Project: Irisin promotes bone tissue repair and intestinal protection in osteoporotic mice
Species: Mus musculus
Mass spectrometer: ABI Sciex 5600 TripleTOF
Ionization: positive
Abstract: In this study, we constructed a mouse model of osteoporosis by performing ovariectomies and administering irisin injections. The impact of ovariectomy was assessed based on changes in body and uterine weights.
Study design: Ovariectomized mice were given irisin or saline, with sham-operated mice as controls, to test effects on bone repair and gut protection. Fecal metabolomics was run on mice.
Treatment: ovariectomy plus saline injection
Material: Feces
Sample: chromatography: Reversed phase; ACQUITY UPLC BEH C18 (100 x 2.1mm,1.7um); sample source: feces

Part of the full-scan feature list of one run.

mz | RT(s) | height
258.182 | 42 | 1.3e6
402.902 | 42 | 1.2e6
215.151 | 42 | 9.9e5
204.958 | 43 | 6.3e6
220.936 | 43 | 3.1e6
386.925 | 43 | 1.2e6
350.890 | 43 | 8.8e5
272.945 | 43 | 7.6e6
288.919 | 43 | 5.5e6
340.933 | 43 | 2.3e6
356.907 | 43 | 2.3e6
131.542 | 43 | 2.0e6
304.895 | 43 | 2.0e6
169.095 | 43 | 1.8e6
424.894 | 43 | 1.5e6
408.920 | 43 | 1.5e6
372.882 | 43 | 9.3e5
440.869 | 43 | 9.0e5
158.964 | 44 | 7.3e6
106.951 | 44 | 4.4e6
310.914 | 44 | 1.8e6
191.077 | 44 | 1.4e6
189.160 | 44 | 1.1e6
236.080 | 44 | 8.9e5
202.069 | 45 | 6.0e6
258.900 | 45 | 6.0e6
112.896 | 45 | 3.5e6
232.897 | 45 | 3.0e6
174.938 | 45 | 2.9e6
190.912 | 45 | 2.2e6
216.923 | 45 | 2.1e6
378.901 | 45 | 1.7e6
274.874 | 45 | 1.6e6
124.923 | 45 | 1.5e6
362.927 | 45 | 1.4e6
326.888 | 45 | 1.3e6
244.924 | 45 | 1.3e6
248.871 | 45 | 1.3e6
446.889 | 45 | 1.3e6
80.949 | 45 | 1.2e6
294.940 | 45 | 1.1e6
234.894 | 45 | 9.9e5
142.948 | 45 | 9.5e5
180.904 | 45 | 9.3e5
164.930 | 45 | 8.5e5
218.043 | 45 | 3.7e6
172.058 | 45 | 3.3e6
262.069 | 45 | 3.1e6
150.014 | 45 | 2.8e6
269.994 | 45 | 2.7e6
285.968 | 45 | 2.3e6
96.922 | 45 | 2.1e6
165.988 | 45 | 2.0e6
319.151 | 45 | 1.9e6
120.003 | 45 | 1.6e6
84.912 | 45 | 1.1e6
324.227 | 45 | 9.2e5
162.617 | 46 | 7.2e6
192.025 | 46 | 7.0e6
149.993 | 46 | 6.9e6
169.986 | 46 | 6.7e6
259.129 | 46 | 6.7e6
289.140 | 46 | 5.6e6
185.960 | 46 | 4.7e6
207.999 | 46 | 4.3e6
164.030 | 46 | 4.0e6
220.067 | 46 | 3.8e6
214.007 | 46 | 3.4e6
122.072 | 46 | 3.3e6
246.095 | 46 | 2.9e6
186.074 | 46 | 2.8e6
180.004 | 46 | 2.7e6
236.041 | 46 | 2.6e6
229.981 | 46 | 2.3e6
167.079 | 46 | 2.2e6
165.967 | 46 | 2.2e6
150.077 | 46 | 2.2e6
243.171 | 46 | 1.9e6
200.069 | 46 | 1.8e6
225.035 | 46 | 1.8e6
106.087 | 46 | 1.8e6
216.085 | 46 | 1.6e6
301.080 | 46 | 1.4e6
201.934 | 46 | 1.4e6
281.994 | 46 | 1.4e6
144.048 | 46 | 1.4e6
297.968 | 46 | 1.4e6
288.229 | 46 | 1.3e6
232.059 | 46 | 1.3e6
271.041 | 46 | 1.1e6
237.974 | 46 | 1.0e6
380.096 | 46 | 1.0e6
183.054 | 46 | 9.7e5
331.091 | 46 | 9.5e5
191.041 | 46 | 8.7e5
164.009 | 46 | 8.5e5
175.119 | 47 | 6.4e6
170.043 | 47 | 5.2e6
303.156 | 47 | 4.2e6
144.618 | 47 | 3.5e6
181.059 | 47 | 3.2e6
126.053 | 47 | 3.1e6
197.033 | 47 | 3.1e6
296.066 | 47 | 2.7e6
249.038 | 47 | 2.5e6
184.095 | 47 | 2.5e6
133.561 | 47 | 2.4e6
191.176 | 47 | 2.3e6
176.041 | 47 | 2.2e6
280.093 | 47 | 2.2e6
224.113 | 47 | 2.1e6
145.097 | 47 | 2.1e6
169.058 | 47 | 2.0e6
163.978 | 47 | 1.9e6
310.057 | 47 | 1.8e6
194.103 | 47 | 1.7e6
164.128 | 47 | 1.4e6
105.104 | 47 | 1.2e6
333.166 | 47 | 1.2e6
354.078 | 47 | 1.1e6
244.166 | 47 | 1.1e6
118.062 | 47 | 1.1e6
287.245 | 47 | 1.1e6
169.085 | 47 | 1.0e6
205.155 | 47 | 9.9e5
235.202 | 47 | 9.6e5
285.106 | 47 | 9.3e5
320.075 | 47 | 8.8e5
203.151 | 47 | 6.7e6
273.145 | 47 | 5.5e6
274.091 | 47 | 4.3e6
233.064 | 47 | 4.2e6
273.122 | 47 | 3.6e6
86.061 | 47 | 3.0e6
87.045 | 47 | 2.6e6
253.128 | 47 | 2.1e6
172.031 | 47 | 2.1e6
249.046 | 47 | 2.1e6
152.124 | 47 | 2.1e6
263.124 | 47 | 2.0e6
254.150 | 47 | 2.0e6
177.087 | 47 | 2.0e6
115.087 | 47 | 2.0e6
188.036 | 47 | 1.9e6
272.172 | 47 | 1.8e6
181.038 | 47 | 1.7e6
290.064 | 47 | 1.5e6
243.146 | 47 | 1.5e6
237.181 | 47 | 1.4e6
304.101 | 47 | 1.2e6
351.070 | 47 | 1.1e6
192.015 | 47 | 1.0e6
179.043 | 47 | 1.0e6
175.058 | 47 | 9.3e5
133.074 | 48 | 7.2e6
117.103 | 48 | 5.6e6
422.107 | 48 | 3.8e6
138.053 | 48 | 3.8e6
164.092 | 48 | 3.5e6
165.064 | 48 | 2.7e6
222.020 | 48 | 2.7e6
214.131 | 48 | 2.5e6
115.064 | 48 | 2.4e6
191.103 | 48 | 2.2e6
357.139 | 48 | 2.2e6
206.046 | 48 | 2.1e6
255.098 | 48 | 2.0e6
361.159 | 48 | 1.9e6
249.145 | 48 | 1.6e6
360.139 | 48 | 1.6e6
124.531 | 48 | 1.6e6
129.066 | 48 | 1.6e6
277.090 | 48 | 1.5e6
98.061 | 48 | 1.4e6
305.085 | 48 | 1.3e6
335.095 | 48 | 1.3e6
146.081 | 49 | 8.3e6
465.170 | 49 | 8.2e6
249.156 | 49 | 6.9e6
147.077 | 49 | 6.1e6
332.096 | 49 | 6.0e6
406.133 | 49 | 5.8e6
166.054 | 49 | 5.3e6
149.131 | 49 | 5.0e6
375.177 | 49 | 4.8e6
310.150 | 49 | 3.5e6
113.071 | 49 | 3.2e6
279.155 | 49 | 2.9e6
266.075 | 49 | 2.6e6
318.096 | 49 | 2.5e6
348.070 | 49 | 2.2e6
87.535 | 49 | 2.1e6
331.150 | 49 | 1.7e6
235.166 | 49 | 1.6e6
218.114 | 49 | 1.2e6
187.072 | 49 | 1.2e6
221.114 | 49 | 1.1e6
296.135 | 49 | 9.5e5
76.040 | 49 | 8.6e5
252.108 | 49 | 7.7e6
310.114 | 49 | 6.8e6
212.103 | 49 | 6.7e6
215.103 | 49 | 6.3e6
293.171 | 49 | 5.7e6
234.098 | 49 | 5.6e6
302.121 | 49 | 5.4e6
190.144 | 49 | 4.8e6
176.165 | 49 | 4.8e6
266.124 | 49 | 4.1e6
83.050 | 49 | 3.9e6
119.084 | 49 | 3.9e6
320.146 | 49 | 3.6e6
442.193 | 49 | 3.5e6
183.113 | 49 | 3.3e6
338.156 | 49 | 3.1e6
130.602 | 49 | 2.5e6
276.120 | 49 | 2.3e6
233.043 | 49 | 2.0e6
126.066 | 49 | 1.9e6
111.056 | 49 | 1.9e6
236.150 | 49 | 1.8e6
272.111 | 49 | 1.8e6
293.135 | 49 | 1.8e6
208.118 | 49 | 1.7e6
79.055 | 49 | 1.7e6
258.145 | 49 | 1.6e6
95.061 | 49 | 1.6e6
140.082 | 49 | 1.5e6
125.071 | 49 | 1.5e6
323.146 | 49 | 1.4e6
308.146 | 49 | 1.3e6
291.119 | 49 | 1.1e6
236.113 | 50 | 5.8e6
285.145 | 50 | 4.9e6
233.114 | 50 | 4.8e6
174.088 | 50 | 4.6e6
202.082 | 50 | 4.2e6
283.141 | 50 | 4.0e6
174.076 | 50 | 3.9e6
263.161 | 50 | 3.7e6
185.092 | 50 | 3.6e6
255.135 | 50 | 3.4e6
199.108 | 50 | 3.3e6
184.072 | 50 | 3.3e6
282.119 | 50 | 3.1e6
206.103 | 50 | 2.9e6
168.066 | 50 | 2.9e6
201.087 | 50 | 2.8e6
220.082 | 50 | 2.8e6
129.102 | 50 | 2.6e6
158.081 | 50 | 2.6e6
277.140 | 50 | 2.5e6
278.124 | 50 | 2.5e6
172.072 | 50 | 2.4e6
234.134 | 50 | 2.3e6
271.129 | 50 | 2.3e6
307.151 | 50 | 2.3e6
220.118 | 50 | 2.2e6
287.124 | 50 | 2.0e6
315.155 | 50 | 2.0e6
287.161 | 50 | 2.0e6
195.124 | 50 | 2.0e6
264.108 | 50 | 1.9e6
269.125 | 50 | 1.9e6
249.108 | 50 | 1.8e6
232.129 | 50 | 1.7e6
170.081 | 50 | 1.7e6
351.177 | 50 | 1.6e6
334.161 | 50 | 1.5e6
142.086 | 50 | 1.4e6
318.130 | 50 | 1.3e6
337.161 | 50 | 1.2e6
241.130 | 50 | 1.1e6
99.044 | 50 | 1.0e6
227.139 | 51 | 9.0e6
275.124 | 51 | 9.0e6
152.056 | 51 | 8.8e6
84.081 | 51 | 8.6e6
155.082 | 51 | 8.2e6
230.114 | 51 | 8.2e6
264.145 | 51 | 7.6e6
128.071 | 51 | 7.1e6
217.119 | 51 | 7.0e6
202.181 | 51 | 6.9e6
247.129 | 51 | 6.7e6
158.118 | 51 | 6.6e6
231.098 | 51 | 6.2e6
190.119 | 51 | 6.1e6
228.098 | 51 | 6.1e6
217.155 | 51 | 6.0e6
213.124 | 51 | 5.9e6
241.119 | 51 | 5.7e6
216.124 | 51 | 5.6e6
242.114 | 51 | 5.2e6
304.151 | 51 | 5.2e6
197.129 | 51 | 5.2e6
260.125 | 51 | 5.0e6
312.112 | 51 | 4.9e6
227.103 | 51 | 4.9e6
254.114 | 51 | 4.9e6
176.128 | 51 | 4.9e6
229.119 | 51 | 4.6e6
257.114 | 51 | 4.4e6
244.130 | 51 | 4.4e6
219.098 | 51 | 4.2e6
171.113 | 51 | 4.0e6
261.145 | 51 | 4.0e6
158.093 | 51 | 3.9e6
203.139 | 51 | 3.8e6
314.085 | 51 | 3.5e6
274.104 | 51 | 3.5e6
206.139 | 51 | 3.5e6
157.134 | 51 | 3.4e6
294.119 | 51 | 3.4e6
171.149 | 51 | 3.3e6
229.155 | 51 | 3.2e6
258.110 | 51 | 3.2e6
277.213 | 51 | 3.2e6
166.073 | 51 | 3.0e6
305.135 | 51 | 3.0e6
260.161 | 51 | 2.9e6
225.124 | 51 | 2.8e6
172.097 | 51 | 2.7e6
186.113 | 51 | 2.7e6
202.108 | 51 | 2.7e6
267.096 | 51 | 2.7e6
245.150 | 51 | 2.6e6
286.140 | 51 | 2.6e6
247.166 | 51 | 2.5e6
297.106 | 51 | 2.3e6
292.103 | 51 | 2.2e6
128.107 | 51 | 2.2e6
231.134 | 51 | 2.1e6
215.139 | 51 | 2.1e6
274.140 | 51 | 2.1e6
216.098 | 51 | 2.0e6
153.102 | 51 | 2.0e6
235.145 | 51 | 1.9e6
175.072 | 51 | 1.8e6
169.098 | 51 | 1.8e6
288.120 | 51 | 1.8e6
272.125 | 51 | 1.7e6
302.135 | 51 | 1.6e6
211.108 | 51 | 1.6e6
211.069 | 51 | 1.6e6
184.060 | 51 | 1.5e6
349.161 | 51 | 1.5e6
273.108 | 51 | 1.5e6
291.155 | 51 | 1.4e6
269.113 | 51 | 1.3e6
244.118 | 51 | 1.2e6
247.177 | 51 | 1.2e6
174.124 | 51 | 5.4e6
321.130 | 51 | 1.7e6
228.085 | 51 | 1.3e6
258.095 | 52 | 4.5e6
153.041 | 52 | 2.2e6
274.069 | 52 | 2.0e6
374.106 | 52 | 1.1e6
165.055 | 53 | 6.7e6
136.076 | 53 | 5.1e6
104.053 | 53 | 4.9e6
242.043 | 53 | 3.6e6
188.023 | 53 | 3.0e6
205.119 | 53 | 3.0e6
134.045 | 53 | 2.4e6
175.002 | 53 | 2.2e6
233.150 | 53 | 2.0e6
146.996 | 53 | 1.5e6
381.080 | 53 | 1.3e6
88.040 | 53 | 1.3e6
165.007 | 53 | 1.2e6
240.988 | 53 | 1.0e6
249.046 | 53 | 9.4e5
159.028 | 53 | 4.9e6
109.020 | 53 | 4.6e6
225.011 | 53 | 3.4e6
92.026 | 53 | 2.2e6
162.974 | 53 | 1.6e6
102.999 | 53 | 1.3e6
197.054 | 53 | 1.1e6
161.544 | 53 | 8.9e5
310.057 | 53 | 8.8e5
89.523 | 53 | 8.5e5
100.113 | 54 | 5.2e6
119.525 | 54 | 3.9e6
129.013 | 54 | 1.9e6
217.105 | 54 | 1.6e6
138.018 | 54 | 1.6e6
101.532 | 54 | 1.3e6
110.520 | 54 | 1.2e6
121.069 | 54 | 9.7e5
170.043 | 54 | 8.5e5
106.050 | 55 | 5.9e6
192.139 | 55 | 4.2e6
316.101 | 55 | 2.8e6
112.539 | 55 | 2.4e6
100.015 | 55 | 2.4e6
118.508 | 55 | 2.2e6
128.144 | 55 | 1.8e6
